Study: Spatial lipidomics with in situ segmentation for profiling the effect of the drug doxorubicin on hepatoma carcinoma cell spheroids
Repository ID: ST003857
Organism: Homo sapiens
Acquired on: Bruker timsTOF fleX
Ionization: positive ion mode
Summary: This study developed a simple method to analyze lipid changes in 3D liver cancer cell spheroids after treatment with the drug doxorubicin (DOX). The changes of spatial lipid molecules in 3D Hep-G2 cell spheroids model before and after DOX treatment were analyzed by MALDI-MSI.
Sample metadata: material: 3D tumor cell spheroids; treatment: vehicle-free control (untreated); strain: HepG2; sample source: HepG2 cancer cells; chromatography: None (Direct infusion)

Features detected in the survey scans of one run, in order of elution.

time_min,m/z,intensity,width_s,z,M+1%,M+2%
13.01,457.014,6.4e3,1,-,-,-
13.02,395.111,1.5e4,1,1,14,-
13.02,283.058,4.0e3,1,1,28,-
13.03,457.014,4.7e3,0,-,-,-
13.03,273.036,1.2e4,0,1,18,-
13.03,283.065,4.1e3,1,-,-,-
13.03,357.973,3.8e3,0,1,26,12
13.04,760.576,1.2e4,2,1,44,-
13.04,732.545,8.2e3,2,1,46,-
13.04,786.591,5.6e3,1,-,-,-
13.04,758.560,3.8e3,2,-,-,-
13.06,706.529,8.1e3,1,-,-,-
13.06,734.559,5.0e3,1,-,-,-
13.06,728.511,4.1e3,1,1,39,-
13.07,760.576,1.8e4,1,1,45,14
13.07,732.545,1.2e4,1,1,46,-
13.07,706.529,7.7e3,1,-,-,-
13.07,786.591,6.9e3,1,1,48,-
13.07,758.560,5.1e3,1,1,51,-
13.07,788.605,3.7e3,1,1,44,-
13.07,361.967,5.1e3,1,-,-,-
13.07,782.558,8.4e3,1,1,55,-
13.07,754.526,4.9e3,1,-,-,-
13.07,808.573,3.7e3,2,1,45,-
13.08,283.066,4.9e3,1,1,12,-
13.09,457.014,3.9e3,0,-,-,-
13.11,184.070,1.7e4,1,1,5,1
13.11,273.036,1.5e4,0,1,14,-
13.11,239.103,3.6e3,3,-,-,-
13.14,273.036,1.3e4,1,1,16,-
13.14,361.968,3.6e3,1,1,37,6
13.14,366.104,1.6e4,2,1,24,-
13.14,395.111,1.5e4,1,1,15,4
13.14,261.084,4.8e3,2,1,11,-
13.15,283.057,9.8e3,1,1,28,-
13.15,301.067,5.3e3,0,1,17,-
13.16,457.014,3.6e3,0,-,-,-
13.16,283.066,3.9e3,0,-,-,-
13.16,273.036,1.3e4,1,-,-,-
13.17,457.014,6.7e3,0,-,-,-
13.18,706.529,6.8e3,2,-,-,-
13.18,734.559,4.2e3,1,1,37,10
13.18,457.014,4.6e3,0,-,-,-
13.19,782.558,7.2e3,1,1,46,27
13.19,754.526,4.0e3,2,1,43,-
13.19,760.576,1.5e4,1,1,44,-
13.19,732.545,1.1e4,1,1,44,-
13.19,786.591,6.2e3,1,1,47,-
13.19,758.560,4.9e3,1,1,51,-
13.19,273.036,1.7e4,1,1,19,-
13.19,361.967,5.4e3,1,1,39,8
13.19,357.973,5.0e3,0,1,32,16
13.19,311.240,4.4e3,0,1,16,-
13.19,299.240,3.7e3,0,1,17,-
13.19,247.085,3.6e3,0,-,-,-
13.20,273.036,1.7e4,0,1,12,-
13.22,283.065,3.5e3,1,-,-,-
13.23,273.036,1.3e4,1,1,17,2
13.24,184.070,1.6e4,1,1,6,-
13.25,273.036,1.2e4,1,1,16,3
13.26,395.111,1.6e4,1,1,16,4
13.26,261.084,5.7e3,2,1,10,-
13.26,283.058,4.6e3,2,-,-,-
13.26,239.103,4.0e3,2,1,11,-
13.26,283.065,3.9e3,1,-,-,-
13.27,457.014,4.3e3,0,-,-,-
13.28,273.036,1.7e4,0,1,19,-
13.28,361.967,4.3e3,1,1,39,-
13.28,760.576,1.4e4,1,1,46,14
13.28,732.545,1.1e4,1,1,40,-
13.28,786.591,6.0e3,1,1,51,-
13.28,758.560,5.2e3,1,1,43,-
13.28,782.557,7.7e3,2,1,40,23
13.28,754.526,4.9e3,2,-,-,-
13.29,496.716,1.2e4,0,1,9,-
13.29,382.821,1.1e4,0,1,8,-
13.29,381.813,6.8e3,0,-,-,-
13.29,495.708,4.1e3,0,-,-,-
13.30,706.529,7.8e3,1,1,40,13
13.30,734.558,4.8e3,1,1,38,11
13.31,786.591,4.5e3,1,-,-,-
13.31,758.560,3.7e3,1,1,44,-
13.31,496.716,1.2e4,0,-,-,-
13.31,382.821,1.2e4,0,-,-,-
13.31,381.814,6.2e3,0,-,-,-
13.31,457.014,3.7e3,0,-,-,-
13.31,273.036,1.5e4,0,1,16,-
13.31,311.240,5.7e3,0,1,17,-
13.31,361.968,5.0e3,0,1,36,6
13.31,299.240,3.7e3,0,1,13,-
13.31,247.085,3.5e3,0,1,20,-
13.32,273.036,8.8e3,0,-,-,-
13.32,457.014,5.9e3,0,-,-,-
13.33,283.057,4.3e3,0,1,24,-
13.33,457.014,4.4e3,0,-,-,-
13.33,395.111,8.3e3,1,-,-,-
13.35,273.036,1.8e4,0,1,15,-
13.37,261.084,5.7e3,2,-,-,-
13.38,239.103,4.0e3,3,1,11,-
13.38,301.067,3.9e3,1,-,-,-
13.40,786.591,8.0e3,1,1,50,-
13.40,760.575,1.8e4,1,1,42,12
13.40,273.036,1.5e4,1,1,14,-
13.40,732.544,1.2e4,1,1,43,-
13.40,758.560,6.2e3,1,1,45,-
13.40,361.967,3.9e3,1,1,35,7
13.40,457.014,3.9e3,0,-,-,-
13.41,457.014,4.0e3,1,-,-,-
13.42,760.575,1.8e4,1,1,44,-
13.42,732.545,1.4e4,1,1,44,-
13.42,782.557,9.8e3,3,1,48,26
13.42,706.529,8.2e3,1,1,42,9
13.42,786.590,7.9e3,1,1,47,-
13.42,758.559,6.0e3,1,1,40,-
13.42,754.526,5.8e3,1,1,45,-
13.42,734.558,4.8e3,1,-,-,-
13.42,808.572,4.5e3,1,1,53,-
13.42,788.604,3.9e3,1,1,47,-
13.43,273.036,1.6e4,1,1,18,2
13.43,361.967,5.3e3,1,-,-,-
13.43,247.085,4.6e3,0,1,11,-
13.43,433.233,4.2e3,1,1,30,-
13.43,311.240,4.5e3,0,1,18,-
13.44,261.084,5.0e3,1,1,14,6
13.45,273.036,1.2e4,0,-,-,-
13.46,184.070,1.6e4,1,-,-,-
13.47,239.103,3.8e3,2,-,-,-
13.47,273.036,1.3e4,1,1,15,4
13.47,361.967,3.6e3,1,-,-,-
13.47,732.545,5.0e3,2,-,-,-
13.49,395.111,1.5e4,2,-,-,-
13.50,457.014,7.4e3,0,-,-,-
13.50,273.036,1.1e4,1,1,17,-
13.50,283.066,3.6e3,1,-,-,-
13.51,366.104,9.8e3,0,-,-,-
13.51,395.111,7.8e3,0,1,14,-
13.51,283.066,3.5e3,0,-,-,-
13.52,273.036,1.5e4,0,1,16,-
13.52,457.014,3.6e3,0,-,-,-
13.53,273.036,1.2e4,0,1,16,-
13.53,754.526,4.2e3,3,1,43,-
13.54,273.036,1.0e4,0,1,15,-
13.54,760.575,1.3e4,1,1,45,13
13.54,732.545,8.3e3,2,1,49,-
13.54,786.591,6.6e3,1,1,47,-
13.54,758.559,4.0e3,1,1,49,-
13.54,706.529,5.0e3,0,-,-,-
13.54,361.967,4.7e3,0,1,36,-
13.55,782.557,7.0e3,3,1,48,25
13.55,395.111,8.7e3,1,1,16,5
13.55,261.084,4.7e3,1,-,-,-
13.56,283.065,5.6e3,0,-,-,-
13.58,283.057,1.5e4,0,1,25,-
13.58,261.084,5.3e3,3,-,-,-
13.58,361.968,4.9e3,1,1,33,7
13.58,333.014,3.5e3,1,1,16,7
13.58,184.070,1.4e4,1,1,8,-
13.58,239.102,4.4e3,3,-,-,-
13.60,395.111,1.7e4,1,1,14,3
13.61,283.057,6.8e3,1,1,22,-
13.61,760.575,1.1e4,0,1,48,14
13.61,732.545,9.4e3,0,1,49,-
13.61,782.557,8.0e3,0,1,46,22
13.61,758.561,4.6e3,0,1,47,-
13.61,706.529,4.0e3,0,1,47,-
13.61,786.591,5.3e3,0,1,51,-
13.61,283.065,4.0e3,1,-,-,-
13.62,361.967,4.4e3,1,1,33,-
13.62,273.036,1.4e4,1,1,19,-
13.63,457.014,4.1e3,0,-,-,-
13.63,361.967,3.6e3,0,1,33,-
13.64,782.557,6.9e3,2,1,50,-
13.64,754.526,4.5e3,2,1,37,-
13.64,381.813,1.4e4,1,-,-,-
13.65,273.036,1.3e4,0,1,15,-
13.65,361.967,3.8e3,0,1,30,-
13.65,457.013,6.3e3,1,-,-,-
13.67,283.057,5.9e3,1,-,-,-
13.67,301.066,4.2e3,0,1,27,-
13.67,273.036,1.6e4,0,1,15,-
13.67,760.575,5.5e3,1,1,43,-
13.67,732.545,4.6e3,1,1,44,-
13.67,361.967,3.5e3,0,1,35,-
13.68,283.065,3.5e3,1,-,-,-
13.68,760.575,6.1e3,1,1,43,14
13.68,273.036,9.5e3,2,-,-,-
13.68,732.545,4.8e3,1,1,46,-
13.68,184.070,1.5e4,1,-,-,-
13.69,239.103,4.4e3,2,1,11,-
13.69,367.106,4.0e3,3,-,-,-
13.69,283.057,4.6e3,1,-,-,-
13.71,366.104,1.7e4,3,-,-,-
13.71,395.111,1.7e4,1,-,-,-
13.71,283.065,4.3e3,0,-,-,-
13.71,261.084,5.5e3,3,-,-,-
13.71,283.057,7.9e3,0,1,27,-
13.71,457.014,5.9e3,0,-,-,-
13.71,301.066,3.7e3,0,1,18,-
13.73,273.036,1.7e4,1,1,17,-
13.73,361.967,4.2e3,1,-,-,-
13.73,786.591,6.2e3,2,1,42,-
13.73,808.573,3.6e3,2,-,-,-
13.75,273.036,1.6e4,1,1,17,-
13.75,788.604,3.7e3,1,-,-,-
13.75,283.065,3.5e3,1,1,9,-
13.76,782.557,7.6e3,2,1,48,23
13.76,754.526,4.3e3,2,1,41,-
13.76,273.036,1.5e4,0,-,-,-
13.76,760.575,1.4e4,1,1,42,13
13.76,732.544,1.1e4,1,1,44,-
13.76,706.529,5.5e3,1,1,48,11
13.76,758.560,4.8e3,1,1,48,-
13.76,734.558,4.0e3,1,1,37,7
13.77,239.103,4.0e3,2,1,11,6
13.78,760.575,6.9e3,1,1,47,-
13.78,732.545,6.3e3,1,1,46,-
13.78,782.558,3.5e3,1,-,-,-
13.78,283.057,1.1e4,1,1,27,-
13.78,333.014,3.9e3,1,-,-,-
13.78,361.967,3.9e3,1,-,-,-
13.79,457.014,5.6e3,0,1,16,-
13.79,495.708,1.5e4,0,-,-,-
13.79,364.811,6.1e3,0,-,-,-
13.79,494.716,5.4e3,0,-,-,-
13.79,246.806,4.9e3,0,-,-,-
13.79,610.611,4.9e3,0,-,-,-
13.79,250.916,4.3e3,0,-,-,-
13.79,360.702,4.1e3,0,-,-,-
13.79,261.084,5.0e3,3,-,-,-
13.79,283.065,4.6e3,2,-,-,-
13.79,203.050,3.7e3,0,-,-,-
13.79,283.057,7.9e3,1,1,32,-
13.79,301.067,3.9e3,0,1,23,-
13.79,357.973,3.5e3,0,1,22,-
13.81,395.111,1.4e4,2,1,16,4
13.82,457.014,3.9e3,0,-,-,-
13.83,786.591,5.6e3,1,1,48,-
13.83,457.014,4.1e3,0,-,-,-
13.83,732.545,7.0e3,1,-,-,-
13.83,273.036,1.3e4,1,1,21,3
13.84,760.575,1.2e4,1,1,42,-
13.86,754.526,4.0e3,0,1,39,-
13.86,732.545,8.1e3,0,1,47,30
13.86,782.557,5.8e3,1,1,56,26
13.86,706.529,4.4e3,0,1,44,-
13.86,758.560,3.6e3,0,1,45,-
13.86,273.035,1.1e4,0,1,17,-
13.86,283.057,4.4e3,0,-,-,-
13.87,301.067,3.7e3,0,-,-,-
13.88,274.039,4.4e3,1,-,-,-
13.88,760.575,9.2e3,1,1,44,13
13.88,732.544,8.1e3,1,1,49,28
13.88,706.529,4.5e3,1,1,38,10
13.88,758.560,3.8e3,1,1,52,-
13.88,786.590,3.5e3,1,1,44,-
13.88,361.967,5.3e3,1,-,-,-
13.88,433.233,4.4e3,1,-,-,-
13.89,246.806,1.0e4,0,-,-,-
13.89,610.611,8.4e3,0,-,-,-
13.89,386.811,4.6e3,0,-,-,-
13.89,337.824,4.2e3,0,-,-,-
13.89,452.726,4.1e3,0,-,-,-
13.89,384.811,3.8e3,0,-,-,-
13.89,457.014,6.6e3,0,1,11,-
13.89,250.916,5.7e3,0,-,-,-
13.89,301.067,3.8e3,1,-,-,-
13.89,283.056,2.0e4,0,1,27,-
13.89,333.014,6.8e3,0,1,16,-
13.89,433.233,6.6e3,0,1,38,-
13.89,357.973,6.2e3,0,1,23,11
13.89,344.965,4.2e3,0,1,17,-
13.89,375.983,3.7e3,0,-,-,-
13.90,239.103,3.5e3,3,-,-,-
13.91,261.084,5.8e3,1,1,14,6
13.91,283.064,4.6e3,2,-,-,-
13.93,758.560,3.9e3,2,-,-,-
13.93,733.548,3.9e3,3,-,-,-
13.93,273.036,1.6e4,0,1,17,-
13.93,760.575,1.2e4,2,-,-,-
13.93,732.545,9.0e3,3,-,-,-
13.93,786.591,5.9e3,2,1,44,-
13.94,782.557,6.7e3,3,1,46,-
13.94,754.526,3.8e3,3,1,46,-
13.94,706.529,4.6e3,3,1,45,-
13.94,273.036,1.3e4,0,1,17,-
13.95,273.036,1.7e4,0,1,17,-
13.95,761.579,5.4e3,2,-,-,-
13.96,381.813,1.8e4,1,-,-,-
13.96,457.014,6.6e3,0,-,-,-
13.97,283.057,9.9e3,0,1,27,-
13.98,273.036,2.0e4,1,1,17,-
13.98,760.575,7.1e3,1,1,43,12
13.98,732.545,5.1e3,1,1,52,-
13.98,361.967,4.1e3,1,-,-,-
13.98,433.233,4.0e3,1,1,29,-
13.98,333.014,4.8e3,1,1,19,-
13.99,457.014,4.3e3,0,1,18,-
13.99,381.813,1.2e4,0,-,-,-
13.99,495.708,8.1e3,0,-,-,-
13.99,364.810,3.9e3,0,-,-,-
13.99,246.806,3.5e3,0,-,-,-
14.01,261.084,5.0e3,2,-,-,-
14.01,395.111,1.6e4,2,1,17,3
14.01,732.545,8.6e3,0,1,43,-
14.01,782.557,5.5e3,1,1,54,-
14.01,761.579,4.6e3,0,-,-,-
14.01,758.559,3.9e3,0,1,54,-
14.02,273.036,1.4e4,1,1,14,-
14.02,457.014,4.3e3,0,1,17,-
14.04,457.013,4.8e3,0,-,-,-
14.04,311.240,3.7e3,0,1,16,-
14.05,184.070,1.9e4,1,1,6,3
14.05,273.036,1.6e4,1,1,15,3
14.05,760.575,8.8e3,1,-,-,-
14.05,706.529,4.3e3,1,1,44,12
14.05,786.591,3.9e3,2,1,50,-
14.06,457.014,6.4e3,0,-,-,-
14.06,395.111,9.8e3,1,1,16,-
14.06,261.084,4.4e3,1,-,-,-
14.07,361.967,4.9e3,1,-,-,-
14.07,760.575,6.9e3,1,1,45,15
14.07,433.233,4.8e3,1,1,35,-
14.07,333.014,4.5e3,1,1,15,-
14.07,732.545,6.3e3,1,1,44,-
14.09,261.084,6.4e3,1,-,-,-
14.09,239.103,3.6e3,3,-,-,-
14.09,273.036,1.8e4,1,1,16,-
14.09,361.968,4.6e3,1,1,37,-
14.09,357.973,4.2e3,1,1,23,11
14.09,333.014,3.6e3,1,-,-,-
14.09,283.057,1.0e4,1,1,29,-
14.09,301.067,6.5e3,1,1,19,-
14.10,382.820,1.1e4,1,-,-,-
14.10,381.813,7.5e3,1,-,-,-
14.11,395.111,1.8e4,1,1,15,-
14.11,457.014,4.6e3,1,1,17,-
14.11,732.545,8.9e3,1,-,-,-
14.11,273.036,1.8e4,0,1,13,-
14.12,760.576,9.8e3,1,1,47,13
14.12,782.557,5.4e3,2,1,44,-
14.12,754.526,4.0e3,2,1,41,-
14.12,706.529,4.0e3,2,1,48,10
14.12,758.560,4.0e3,1,1,53,-
14.12,733.548,3.7e3,1,1,59,-
14.12,786.591,5.0e3,1,1,50,-
14.12,457.014,5.5e3,0,-,-,-
14.13,283.066,7.4e3,1,-,-,-
14.13,203.049,4.9e3,0,-,-,-
14.13,360.701,4.0e3,1,-,-,-
14.13,246.806,3.9e3,1,-,-,-
14.13,457.014,3.8e3,0,-,-,-
14.13,381.813,1.6e4,1,-,-,-
14.13,364.810,5.3e3,1,-,-,-
14.13,395.111,1.1e4,1,-,-,-
14.13,184.070,2.0e4,1,1,7,-
14.15,283.057,3.9e3,0,-,-,-
14.16,283.057,8.8e3,0,1,21,-
14.16,760.575,7.5e3,1,1,49,12
14.16,732.545,6.8e3,1,1,36,-
14.16,706.529,4.0e3,0,1,38,10
14.17,382.821,6.1e3,1,-,-,-
14.17,381.813,4.7e3,1,-,-,-
14.17,333.014,4.3e3,1,-,-,-
14.17,361.967,4.0e3,1,-,-,-
14.17,496.716,4.3e3,1,-,-,-
14.18,273.036,1.4e4,0,1,20,-
14.18,184.070,1.3e4,0,1,7,-
14.18,333.014,4.0e3,0,1,12,-
14.18,283.057,1.0e4,0,1,28,-
14.18,301.067,6.2e3,0,1,19,-
14.19,395.111,1.5e4,1,1,13,4
14.19,261.084,4.8e3,1,-,-,-
14.20,301.067,3.5e3,1,-,-,-
14.21,457.014,9.0e3,0,-,-,-
14.21,283.065,6.5e3,1,-,-,-
14.21,283.058,6.6e3,1,1,23,-
14.22,760.575,1.0e4,1,1,48,13
14.22,732.545,8.5e3,1,1,42,-
14.22,786.591,5.2e3,1,1,48,-
14.22,758.560,3.8e3,1,1,49,-
14.22,273.036,1.7e4,0,1,14,-
14.22,706.529,4.9e3,1,1,46,10
14.22,361.967,4.8e3,0,1,38,-
14.22,782.557,5.2e3,1,-,-,-
14.25,283.057,1.7e4,0,1,25,-
14.25,333.014,4.3e3,1,-,-,-
14.25,760.575,6.9e3,1,1,47,15
14.25,732.545,5.8e3,1,1,48,-
14.25,274.039,4.6e3,1,-,-,-
14.26,433.233,4.9e3,1,1,37,-
14.26,361.968,5.5e3,1,1,37,-
14.27,395.111,1.1e4,0,-,-,-
14.27,184.070,1.1e4,0,-,-,-
14.27,283.058,5.0e3,0,-,-,-
14.27,261.084,4.3e3,0,1,11,7
14.27,273.036,1.1e4,0,1,16,-
14.28,782.558,4.3e3,1,-,-,-
14.29,760.575,5.8e3,1,-,-,-
14.29,366.104,1.9e4,1,1,23,-
14.29,261.084,4.8e3,1,-,-,-
